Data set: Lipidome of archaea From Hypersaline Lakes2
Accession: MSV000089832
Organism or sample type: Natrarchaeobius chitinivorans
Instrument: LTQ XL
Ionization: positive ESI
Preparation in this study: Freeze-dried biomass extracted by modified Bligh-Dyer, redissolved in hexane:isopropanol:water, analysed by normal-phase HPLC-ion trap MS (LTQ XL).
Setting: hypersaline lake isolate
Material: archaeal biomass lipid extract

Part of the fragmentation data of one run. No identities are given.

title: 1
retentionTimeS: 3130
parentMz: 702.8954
peak_mz: [177.1999, 221.1772, 229.8614, 273.8913, 339.3303, 353.2769, 354.7469, 376.8878, 383.3498, 420.9699, 560.6077, 569.1096, 649.9147, 650.8481, 672.2228, 683.4882, 684.5016, 685.1672, 692.1757, 693.2035, 694.0722, 694.7409]
ab: [13, 18, 11, 15, 11, 11, 12, 14, 12, 11, 11, 74, 12, 12, 25, 27, 19, 16, 17, 25, 100, 69]

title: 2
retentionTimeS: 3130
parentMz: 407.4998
peak_mz: [360.4242, 362.4467]
ab: [100, 3]

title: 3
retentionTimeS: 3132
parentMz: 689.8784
peak_mz: [221.1345, 265.2669, 273.8049, 309.3214, 313.2634, 317.8563, 319.9610, 341.7640, 342.4081, 357.2985, 363.9723, 385.9675, 407.6884, 515.9641, 569.1513, 570.1100, 637.2748, 659.3381, 671.2711, 672.4196, 680.9636, 681.6801]
ab: [14, 9, 11, 10, 7, 9, 10, 11, 8, 12, 16, 20, 7, 7, 63, 14, 20, 18, 8, 17, 100, 50]

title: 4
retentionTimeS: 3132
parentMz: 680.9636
peak_mz: [207.9346, 229.7547, 251.8911, 272.8702, 273.8480, 282.2236, 309.2887, 319.7876, 339.9603, 341.9540, 355.4312, 357.2972, 363.7772, 451.8886, 560.3422, 569.0458, 584.4712, 636.9634, 637.7034, 652.4709, 658.9003, 659.8666]
ab: [17, 35, 9, 9, 15, 11, 10, 21, 10, 26, 9, 19, 16, 10, 20, 100, 12, 22, 11, 10, 24, 9]

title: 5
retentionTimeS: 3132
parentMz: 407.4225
peak_mz: [360.3452, 361.4118]
ab: [100, 23]

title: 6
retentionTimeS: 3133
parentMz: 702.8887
peak_mz: [177.1543, 221.2701, 229.7660, 251.8186, 273.8174, 295.7663, 355.0292, 569.1098, 570.0812, 649.9753, 650.9383, 671.9427, 672.7549, 683.4565, 684.7021, 685.8279, 686.8823, 691.8672, 692.8486, 694.2036, 695.1401, 700.6461]
ab: [7, 8, 10, 10, 10, 15, 13, 56, 10, 12, 7, 10, 7, 27, 20, 18, 7, 7, 13, 100, 12, 8]

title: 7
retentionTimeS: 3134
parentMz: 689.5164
peak_mz: [177.1712, 221.2203, 229.7872, 251.8629, 265.1609, 295.7992, 309.2185, 313.3341, 319.9247, 342.0571, 357.3645, 363.7819, 385.7685, 569.0675, 570.0494, 637.3176, 659.0600, 659.7321, 672.1855, 680.4183, 681.2131, 682.0694]
ab: [14, 18, 15, 15, 14, 11, 11, 12, 12, 23, 16, 15, 12, 81, 13, 20, 18, 16, 23, 18, 100, 10]

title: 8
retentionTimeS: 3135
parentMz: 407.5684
peak_mz: [360.4023, 361.4135]
ab: [100, 24]

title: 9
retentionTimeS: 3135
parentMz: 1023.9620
peak_mz: [685.5328, 909.6941, 917.8321, 929.8495, 953.4451, 959.0239, 960.5042, 962.7297, 975.6872, 984.8356, 985.5778, 986.3609, 988.4919, 989.6385, 991.9111, 992.8705, 993.7925, 1000.0035, 1005.0317, 1007.8022, 1021.2911, 1022.2188]
ab: [25, 15, 14, 15, 19, 38, 24, 35, 19, 26, 18, 92, 43, 16, 82, 100, 66, 16, 27, 14, 45, 18]

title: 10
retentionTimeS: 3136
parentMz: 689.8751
peak_mz: [177.1487, 221.2649, 229.8546, 265.2766, 295.8173, 309.3129, 319.9092, 341.7750, 357.3185, 363.8220, 385.9828, 407.6975, 569.1341, 570.0994, 637.1926, 659.3043, 660.2567, 671.2477, 672.2295, 673.1988, 681.0536, 681.7226]
ab: [10, 15, 11, 10, 9, 6, 8, 13, 11, 14, 12, 8, 60, 7, 20, 16, 6, 10, 13, 8, 100, 38]

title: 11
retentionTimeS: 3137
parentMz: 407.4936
peak_mz: [360.3694]
ab: [100]

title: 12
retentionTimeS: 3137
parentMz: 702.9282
peak_mz: [177.0965, 221.1277, 229.8457, 265.1031, 273.9057, 309.2994, 353.4072, 376.9553, 383.4315, 399.0532, 443.0456, 568.9442, 569.5587, 574.7883, 650.2672, 672.1351, 683.6129, 684.6311, 685.6249, 693.1837, 694.0430, 694.7385]
ab: [12, 27, 11, 11, 35, 13, 11, 17, 15, 12, 16, 64, 32, 11, 20, 27, 34, 46, 29, 28, 100, 86]

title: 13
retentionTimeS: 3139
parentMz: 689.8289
peak_mz: [177.1594, 221.1750, 229.7998, 265.2715, 309.2936, 313.2798, 320.0164, 341.7970, 357.3159, 363.7590, 385.9229, 407.7810, 569.1335, 570.1097, 605.9899, 637.1712, 659.1277, 671.0580, 672.3674, 679.2040, 680.9389, 681.7193]
ab: [13, 19, 13, 14, 8, 12, 8, 13, 11, 14, 21, 12, 70, 9, 8, 15, 21, 11, 16, 11, 100, 52]

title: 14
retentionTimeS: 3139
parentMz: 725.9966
peak_mz: [177.2095, 273.8385, 295.9071, 309.2490, 333.8193, 341.2540, 355.7432, 378.0993, 385.4505, 399.7678, 590.9521, 591.6796, 664.3112, 673.3088, 695.1384, 696.0871, 706.5181, 707.6848, 708.6729, 709.3714, 715.7419, 717.1783]
ab: [13, 9, 12, 9, 8, 15, 15, 16, 8, 9, 33, 30, 7, 16, 10, 16, 8, 11, 15, 7, 10, 100]

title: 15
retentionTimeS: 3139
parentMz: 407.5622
peak_mz: [360.3658, 361.4397]
ab: [100, 23]

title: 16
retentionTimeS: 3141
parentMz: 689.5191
peak_mz: [177.1893, 221.1584, 251.7976, 273.7845, 295.7985, 309.1871, 313.1865, 319.9879, 341.7166, 357.3114, 363.7176, 385.9989, 407.8673, 569.1152, 570.1061, 637.0464, 659.0718, 671.6577, 673.2812, 679.2710, 680.2407, 681.2162]
ab: [9, 14, 18, 11, 10, 10, 12, 11, 14, 11, 14, 22, 15, 65, 12, 11, 21, 12, 10, 15, 10, 100]

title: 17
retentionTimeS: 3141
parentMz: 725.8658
peak_mz: [177.1804, 221.0993, 251.7531, 273.8257, 309.2426, 341.2750, 355.7636, 377.9374, 385.3089, 400.0157, 591.0706, 592.1113, 664.2404, 673.0106, 694.9677, 695.8806, 707.3706, 708.4785, 709.3828, 716.1068, 717.2744, 723.7003]
ab: [15, 12, 15, 10, 10, 14, 14, 13, 16, 16, 69, 8, 12, 11, 9, 14, 12, 14, 9, 13, 100, 8]

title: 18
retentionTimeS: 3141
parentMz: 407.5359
peak_mz: [360.4212, 361.4097, 362.4202]
ab: [100, 24, 5]

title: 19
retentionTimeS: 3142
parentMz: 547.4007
peak_mz: [133.0998, 177.1380, 219.1699, 221.2777, 223.2589, 265.2649, 283.1938, 309.2134, 311.2496, 327.3114, 353.3003, 354.3575, 371.2635, 397.3197, 415.4712, 441.4255, 459.3720, 460.4408, 485.3768, 503.2935, 504.3882, 529.3320]
ab: [100, 77, 7, 48, 9, 41, 6, 43, 6, 9, 36, 6, 11, 16, 20, 19, 60, 15, 6, 82, 12, 29]

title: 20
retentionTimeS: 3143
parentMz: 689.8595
peak_mz: [177.2256, 221.1888, 251.8254, 265.1500, 309.2924, 313.3532, 341.7573, 357.2227, 363.9872, 385.8044, 407.9339, 569.1202, 637.1884, 658.9324, 659.8561, 671.4826, 672.5914, 673.6104, 678.9741, 679.8181, 681.1815, 682.1954]
ab: [7, 12, 9, 6, 5, 8, 10, 8, 13, 7, 7, 42, 10, 8, 7, 16, 12, 6, 5, 11, 100, 9]

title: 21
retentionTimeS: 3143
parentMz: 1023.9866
peak_mz: [300.9040, 685.5814, 686.7280, 748.9369, 815.5783, 857.4264, 894.9094, 936.6166, 958.9120, 961.5193, 984.9055, 986.3066, 991.9156, 993.2524, 994.3616, 995.5651, 1004.8139, 1005.7762, 1013.2512, 1014.8589, 1016.5029, 1021.7205]
ab: [15, 23, 11, 14, 18, 22, 18, 20, 61, 30, 55, 36, 36, 100, 20, 17, 22, 50, 15, 15, 21, 42]

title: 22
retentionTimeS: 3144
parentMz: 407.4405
peak_mz: [360.3856, 361.4343, 362.4070]
ab: [100, 25, 2]

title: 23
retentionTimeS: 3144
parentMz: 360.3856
peak_mz: [177.1625, 273.3835]
ab: [100, 47]

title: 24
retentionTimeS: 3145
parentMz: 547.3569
peak_mz: [133.1494, 175.1185, 177.1775, 219.2179, 223.2239, 265.2784, 283.3326, 309.3235, 310.2354, 327.3411, 353.3140, 354.3380, 371.2648, 397.2833, 398.3264, 415.4291, 441.3707, 459.4055, 460.5194, 503.3803, 504.4437, 529.3143]
ab: [100, 15, 85, 6, 8, 49, 15, 45, 6, 10, 42, 10, 21, 33, 8, 24, 26, 61, 13, 64, 18, 35]

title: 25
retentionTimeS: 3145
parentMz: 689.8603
peak_mz: [221.2271, 251.8170, 265.2419, 273.8221, 295.8484, 309.2818, 313.3690, 319.7967, 341.9108, 353.3112, 357.2367, 363.9930, 569.1044, 570.0016, 637.1702, 658.8646, 670.8652, 671.6812, 672.6125, 679.1182, 680.6235, 681.2443]
ab: [15, 12, 9, 11, 8, 7, 9, 7, 11, 8, 9, 17, 64, 7, 17, 7, 10, 18, 16, 17, 34, 100]

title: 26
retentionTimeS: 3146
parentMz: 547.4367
peak_mz: [131.1454, 133.1790, 175.1599, 177.1944, 219.2390, 221.1286, 265.2864, 267.2841, 283.2260, 309.2705, 327.3033, 353.2357, 371.3848, 397.2112, 415.3808, 441.3267, 459.4027, 460.5293, 485.3591, 503.3254, 504.3917, 529.3691]
ab: [7, 100, 13, 79, 9, 41, 38, 7, 12, 44, 19, 30, 9, 23, 13, 25, 68, 12, 10, 59, 14, 24]

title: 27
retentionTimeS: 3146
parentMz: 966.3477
peak_mz: [623.2856, 663.5598, 691.7594, 743.6224, 850.0950, 850.8568, 856.8423, 878.7122, 880.7401, 894.4631, 896.3401, 898.4106, 904.9719, 926.6963, 934.2117, 935.2488, 936.3904, 942.1750, 947.6247, 949.0879, 949.7457, 958.1457]
ab: [9, 5, 6, 9, 15, 5, 5, 9, 6, 6, 4, 3, 7, 4, 4, 100, 6, 4, 12, 18, 5, 5]

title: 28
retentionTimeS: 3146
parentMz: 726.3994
peak_mz: [177.1526, 221.2470, 251.8168, 265.1873, 295.8506, 309.2712, 317.9136, 341.3620, 353.3881, 355.9112, 377.9624, 385.4117, 422.0033, 591.1700, 592.1031, 663.8639, 673.0941, 695.2394, 708.2067, 716.3543, 717.2616, 718.2952]
ab: [8, 13, 9, 7, 5, 6, 5, 10, 5, 13, 14, 10, 5, 33, 8, 5, 7, 9, 6, 24, 100, 12]

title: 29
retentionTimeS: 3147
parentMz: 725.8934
peak_mz: [221.2427, 251.8832, 265.2106, 282.2536, 295.9070, 309.2576, 341.4041, 353.3912, 356.0984, 378.0179, 385.3494, 399.7030, 494.1620, 591.1428, 592.0767, 672.9365, 673.7720, 695.2903, 696.3146, 716.2606, 717.0853, 717.7153]
ab: [20, 18, 12, 12, 16, 14, 12, 11, 26, 21, 21, 14, 10, 68, 19, 12, 15, 19, 17, 37, 100, 33]

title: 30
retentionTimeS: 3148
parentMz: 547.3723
peak_mz: [133.1756, 175.0833, 177.1270, 178.1338, 219.0924, 221.2316, 265.1873, 283.1320, 309.1928, 327.2482, 353.2484, 371.2981, 397.3344, 415.4237, 441.3854, 442.4434, 459.2900, 460.3968, 485.3010, 503.4434, 504.3680, 529.3062]
ab: [97, 14, 100, 10, 9, 52, 51, 13, 48, 15, 39, 13, 24, 18, 29, 8, 68, 14, 10, 64, 20, 31]
